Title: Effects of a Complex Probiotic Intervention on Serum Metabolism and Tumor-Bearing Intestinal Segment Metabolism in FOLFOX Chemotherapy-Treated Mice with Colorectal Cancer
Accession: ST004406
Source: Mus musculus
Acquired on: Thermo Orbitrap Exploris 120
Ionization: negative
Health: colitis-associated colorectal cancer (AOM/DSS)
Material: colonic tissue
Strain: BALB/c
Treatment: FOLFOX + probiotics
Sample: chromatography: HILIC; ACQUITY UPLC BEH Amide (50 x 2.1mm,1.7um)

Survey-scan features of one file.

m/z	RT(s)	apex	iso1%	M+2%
239.059	15	2.1e7	-	-
223.027	15	2.0e7	-	-
313.077	15	1.5e7	21	11
112.985	15	1.4e7	-	-
165.040	15	1.2e7	-	-
303.051	15	9.6e6	11	-
217.017	15	3.0e6	-	-
224.026	15	2.5e6	-	-
240.058	15	2.5e6	-	-
302.055	15	2.4e6	-	-
574.449	15	2.0e6	-	-
241.055	15	2.0e6	-	-
683.524	15	1.9e6	-	-
225.024	15	1.7e6	-	-
535.271	15	1.6e6	-	-
437.289	16	2.0e7	-	-
309.221	16	7.7e6	-	-
211.133	16	6.8e6	-	-
285.221	16	4.2e6	-	-
257.138	16	3.2e6	-	-
196.010	16	2.0e6	-	-
415.304	17	1.8e8	-	-
841.498	17	1.6e8	51	-
413.289	17	1.6e8	-	-
843.512	17	7.7e7	-	-
869.528	17	7.6e7	51	-
389.289	17	4.0e7	-	-
239.128	17	3.8e7	-	-
195.138	17	1.7e7	-	-
158.060	17	9.1e6	-	-
605.461	17	5.9e6	-	-
387.273	17	5.1e6	-	-
417.321	17	3.7e6	-	-
795.513	17	1.3e8	47	-
793.499	17	1.3e8	48	-
821.528	17	1.2e8	-	-
388.251	17	7.6e7	-	-
823.543	17	4.4e7	-	-
390.267	17	3.7e7	-	-
119.975	17	5.8e6	-	-
82.954	17	3.2e6	-	-
75.008	17	1.7e6	-	-
513.287	17	1.5e6	-	-
771.513	18	6.1e8	45	-
773.529	18	3.1e8	43	-
747.514	18	7.4e7	42	-
776.547	18	8.5e6	-	-
359.294	18	8.0e6	-	-
357.278	18	6.8e6	-	-
337.309	18	4.1e6	-	-
276.028	18	3.1e6	-	-
787.505	18	2.1e6	-	-
249.006	18	1.6e6	-	-
428.181	18	1.5e6	-	-
281.247	19	1.0e9	20	2
279.231	19	7.8e8	19	1
303.231	19	6.0e8	21	2
255.232	19	4.5e8	18	1
327.231	19	3.2e8	24	-
283.263	19	2.1e8	19	3
331.263	19	9.2e7	24	-
253.216	19	7.1e7	16	-
305.247	19	6.0e7	24	-
329.247	19	5.9e7	24	-
561.486	19	5.4e7	41	-
563.502	19	5.3e7	37	-
307.263	19	3.7e7	20	-
537.486	19	3.1e7	38	-
309.278	19	3.1e7	24	-
293.174	19	2.7e7	-	-
535.471	19	2.5e7	34	-
746.506	19	2.4e7	-	-
585.485	19	2.4e7	39	-
559.471	19	2.1e7	41	-
565.517	19	2.0e7	35	10
722.510	19	1.8e7	47	-
583.470	19	1.7e7	38	-
607.470	19	1.7e7	-	-
277.216	19	1.7e7	24	27
301.216	19	1.3e7	20	-
269.247	19	1.2e7	14	-
587.501	19	9.6e6	42	-
539.502	19	7.5e6	30	-
611.499	19	7.3e6	38	-
267.232	19	6.7e6	23	-
159.056	19	6.5e6	-	-
613.516	19	6.5e6	47	-
295.263	19	6.0e6	30	-
589.518	19	5.8e6	30	-
251.200	19	5.6e6	-	-
790.536	19	5.0e6	-	-
533.455	19	4.2e6	-	-
751.545	19	3.5e6	-	-
788.518	19	3.4e6	-	-
297.278	19	2.7e6	-	-
249.185	19	2.6e6	-	-
311.294	19	2.2e6	-	-
869.607	19	2.1e6	-	-
345.242	19	2.1e6	-	-
615.531	19	1.9e6	-	-
818.588	19	8.5e6	45	-
816.572	19	8.1e6	51	-
766.536	19	6.4e6	-	-
157.123	19	5.2e6	-	-
762.504	19	4.7e6	42	-
844.603	19	4.6e6	-	-
842.588	19	3.9e6	-	-
555.270	19	3.2e6	38	-
841.576	19	2.6e6	-	-
738.504	19	2.4e6	41	-
635.525	19	1.8e6	-	-
637.539	19	1.7e6	53	-
509.287	20	3.7e6	31	-
363.250	20	2.9e6	23	-
742.535	20	2.3e6	51	-
740.519	20	2.1e6	-	-
1038.805	20	2.0e6	70	-
714.505	20	1.6e6	-	-
1014.805	20	1.5e6	50	-
174.055	21	7.8e6	10	-
485.273	21	1.8e6	38	-
1040.820	21	1.8e6	57	-
414.211	21	1.6e6	-	-
254.980	21	1.5e7	-	-
599.498	21	1.3e7	-	-
377.235	21	4.5e6	30	-
255.245	21	2.4e6	-	-
507.272	21	1.8e6	28	-
188.034	22	8.7e6	12	-
375.219	22	3.3e6	23	-
655.470	22	2.1e6	-	-
146.965	22	1.7e6	-	-
516.258	23	1.5e7	32	-
119.975	23	1.3e7	-	-
492.258	23	1.2e7	31	-
223.996	23	1.0e7	7	33
241.216	23	4.7e6	17	-
122.975	23	4.1e6	-	-
133.991	23	3.7e6	-	-
511.471	23	3.3e6	-	-
476.276	23	2.3e6	23	-
520.290	23	2.1e6	25	-
518.274	23	2.0e6	-	-
251.014	23	4.8e7	7	2
227.201	23	2.2e7	13	-
127.998	23	1.4e7	4	-
470.274	23	1.3e7	25	-
468.258	23	1.2e7	25	-
188.019	23	7.1e6	-	-
444.258	23	6.2e6	30	-
472.290	23	3.4e6	30	-
225.185	23	3.0e6	-	-
399.273	23	2.9e6	24	-
88.004	23	2.6e6	-	-
171.056	23	2.5e6	-	-
373.258	23	2.5e6	22	-
397.257	23	2.4e6	-	-
116.035	23	2.4e6	-	-
223.169	23	2.0e6	-	-
319.226	24	4.4e7	20	-
343.226	24	1.5e7	26	-
199.169	24	6.5e6	-	-
508.253	24	5.8e6	-	-
321.242	24	4.4e6	-	-
347.258	24	3.9e6	-	-
345.242	24	3.4e6	-	-
323.258	24	2.6e6	-	-
190.050	24	2.4e6	-	-
197.154	24	1.8e6	-	-
177.040	24	1.8e6	-	-
337.235	24	1.7e6	-	-
295.226	25	5.1e7	20	-
747.515	25	2.9e7	45	12
254.071	25	2.2e7	23	-
122.975	25	9.4e6	-	-
297.242	25	9.1e6	19	-
745.499	25	6.6e6	-	-
171.138	25	5.1e6	-	-
775.542	25	3.8e6	-	-
163.039	25	3.7e6	-	-
309.169	25	3.0e6	-	-
797.528	25	2.9e6	-	-
299.258	25	2.4e6	-	-
484.253	25	2.0e6	-	-
431.209	25	1.5e6	-	-
157.123	25	6.2e7	10	-
293.174	25	4.4e7	18	2
499.216	25	8.5e6	-	-
129.055	25	6.7e6	5	-
236.104	25	5.8e6	-	-
467.190	25	5.0e6	-	-
342.245	25	4.2e6	25	-
271.227	25	4.1e6	-	-
407.255	25	4.1e6	-	-
221.154	25	3.7e6	-	-
145.014	25	3.2e6	-	-
247.082	25	2.9e6	28	-
269.211	25	2.9e6	-	-
356.170	25	2.8e6	-	-
469.242	25	2.7e6	-	-
281.211	25	2.1e6	-	-
482.201	25	2.0e6	-	-
953.556	25	2.0e6	-	-
453.247	25	1.9e6	28	-
268.030	26	3.9e7	8	-
173.008	26	2.3e7	6	-
279.195	26	1.7e7	19	-
205.034	26	1.7e7	8	-
236.004	26	1.2e7	6	-
241.011	26	1.0e7	7	32
99.008	26	8.0e6	-	-
241.180	26	7.0e6	16	-
112.988	26	5.7e6	-	-
142.998	26	5.6e6	-	-
129.019	26	5.6e6	6	-
347.024	26	4.6e6	-	-
111.008	26	2.7e6	-	-
267.195	26	2.4e6	19	-
455.263	26	2.3e6	31	-
487.290	26	1.7e6	-	-
158.201	27	1.1e7	9	-
239.164	27	8.6e6	-	-
143.107	27	4.8e6	9	-
286.958	27	4.2e6	-	-
284.960	27	4.0e6	-	-
243.195	27	3.1e6	14	-
233.029	27	2.7e6	-	-
361.236	27	2.2e6	26	-
80.916	27	6.0e6	-	-
78.919	27	5.8e6	-	-
340.117	27	4.7e6	13	-
277.122	27	3.3e6	14	-
115.003	27	1.7e6	-	-
129.010	28	5.2e6	-	-
213.149	28	5.1e6	12	-
155.001	28	1.7e6	-	-
422.326	28	1.6e6	25	-
89.024	29	5.7e6	-	-
141.016	29	4.9e6	-	-
215.164	29	4.3e6	13	-
129.092	29	1.7e6	-	-
117.019	30	3.7e7	4	1
122.975	30	1.2e7	2	-
125.035	30	5.3e6	5	-
379.013	31	6.5e7	13	3
189.003	31	5.7e7	7	1
89.024	31	4.6e7	3	1
161.008	31	1.7e7	5	1
71.014	31	1.4e7	3	-
312.986	31	3.2e6	10	-
400.996	31	3.2e6	17	-
288.928	31	3.0e6	12	-
329.011	31	2.7e6	10	-
628.962	31	1.8e6	-	-
496.272	31	1.8e6	29	-
606.980	31	1.6e6	-	-
135.029	31	1.5e6	-	-
296.007	31	1.5e6	-	-
196.010	32	6.8e6	-	-
149.060	33	3.0e6	9	-
115.076	33	2.8e6	7	-
187.133	33	2.5e6	8	-
147.029	33	1.5e6	-	-
248.079	33	3.5e6	23	-
253.030	33	2.7e6	8	-
254.014	33	2.6e6	-	-
111.019	34	2.7e8	4	-
112.017	34	1.8e6	-	-
920.609	34	2.7e6	59	-
868.604	35	1.8e7	49	16
866.588	35	6.5e6	50	-
892.606	35	3.4e6	58	-
824.578	35	3.0e6	49	-
852.609	35	1.9e6	51	21
80.279	35	1.7e6	-	-
890.589	35	1.7e6	51	-
115.040	35	1.6e6	-	-
746.509	36	7.0e7	48	-
748.524	36	4.9e7	45	-
772.525	36	3.4e7	50	-
750.540	36	2.9e7	44	14
774.539	36	1.9e7	46	-
770.510	36	7.1e6	58	-
450.357	36	6.3e6	33	5
864.572	36	5.4e6	51	-
82.946	36	3.5e6	-	-
778.571	36	3.0e6	55	15
736.525	36	2.7e6	41	-
83.170	36	1.9e6	-	-
241.082	36	1.9e6	-	-
83.058	36	1.5e6	-	-
760.526	36	1.5e6	59	-
722.509	36	6.6e7	47	16
840.572	36	1.5e7	51	-
937.553	36	2.4e6	-	-
939.570	36	1.7e6	-	-
422.325	37	2.2e7	31	5
790.534	37	1.5e7	45	24
844.603	37	9.5e6	50	27
788.519	37	9.3e6	49	-
842.587	37	7.7e6	47	-
166.050	37	3.7e6	9	-
333.206	37	1.9e6	21	-
766.536	38	2.3e7	48	15
762.504	38	1.6e7	49	-
764.519	38	9.3e6	45	-
726.541	38	3.5e6	39	24
913.553	38	2.7e6	-	-
557.286	38	2.5e6	33	-
794.571	38	2.2e6	52	13
914.544	38	1.6e6	52	27
509.286	38	1.6e7	28	5
818.588	38	1.5e7	45	14
555.270	38	1.1e7	31	-
512.266	38	8.2e6	27	5
738.505	38	8.1e6	48	-
531.270	38	5.6e6	31	-
700.526	38	5.0e6	43	14
786.504	38	3.3e6	50	-
698.510	38	3.3e6	44	-
559.302	38	2.0e6	31	-
816.573	39	1.5e7	48	-
507.271	39	1.2e7	28	-
351.216	39	8.3e6	23	-
255.079	39	8.2e6	21	-
740.520	39	6.1e6	42	-
742.536	39	5.7e6	42	28
171.102	39	1.8e6	-	-
414.211	40	3.7e6	22	-
121.029	40	2.3e6	9	-
716.520	40	1.6e6	42	-
498.287	41	3.1e7	30	4
792.575	41	5.2e6	46	-
159.102	41	2.8e6	9	-
714.505	42	2.6e6	-	-
131.071	42	1.7e6	-	-
87.008	43	5.0e7	4	1
99.008	43	6.7e6	-	-
253.030	44	2.3e7	7	-
278.050	44	1.8e7	10	2
190.035	45	2.4e7	7	-
102.019	45	1.2e7	4	-
261.024	45	7.2e6	11	2
242.175	45	5.0e6	14	-
173.008	47	1.8e7	7	-
236.004	47	1.4e7	7	-
129.019	47	1.2e7	6	-
279.034	47	1.1e7	10	3
381.077	47	1.0e7	12	3
137.986	47	2.6e6	-	-
85.029	47	1.7e6	-	-
364.050	48	1.2e7	14	3
111.008	48	4.5e6	7	-
147.029	48	4.5e6	-	-
382.061	48	2.6e6	14	-
99.008	48	9.6e6	4	-
112.987	49	4.1e6	-	-
99.008	50	9.9e6	-	-
233.029	50	7.0e6	9	-
347.024	50	4.9e6	16	4
191.019	50	2.5e6	-	-
365.034	50	2.3e6	17	-
254.014	51	4.6e7	7	2
197.031	52	6.9e7	7	1
165.005	52	3.9e6	6	-
173.118	52	1.7e6	-	-
276.035	54	1.9e6	11	-
483.271	55	3.4e6	-	-
117.055	55	1.9e6	6	-
383.242	56	6.4e6	21	3
116.928	57	1.9e6	-	-
156.990	60	1.5e6	-	-
149.045	62	2.7e6	6	-
226.011	64	4.1e7	6	30
142.998	64	9.5e6	-	-
94.925	64	2.1e6	-	-
185.021	65	1.2e7	6	33
124.991	65	3.1e6	-	-
820.560	65	2.7e6	-	-
419.219	65	2.5e6	26	28
844.560	65	2.4e6	49	49
792.527	65	2.0e6	-	-
92.928	66	3.7e6	-	-
108.901	66	2.4e6	-	-
110.898	66	1.5e6	-	-
306.056	66	5.5e6	10	2
279.037	67	1.3e8	10	32
243.061	67	2.2e7	10	1
208.985	73	4.6e7	7	33
300.038	73	3.4e7	9	4
142.998	73	1.7e7	6	-
281.053	73	6.6e6	11	34
135.030	73	2.2e8	5	-
226.995	73	1.4e8	7	32
171.007	73	6.0e7	6	30
122.975	73	4.6e6	-	-
181.000	73	3.2e6	7	-
136.028	73	2.9e6	7	-
241.011	73	2.5e6	9	-
223.996	73	1.5e6	-	-
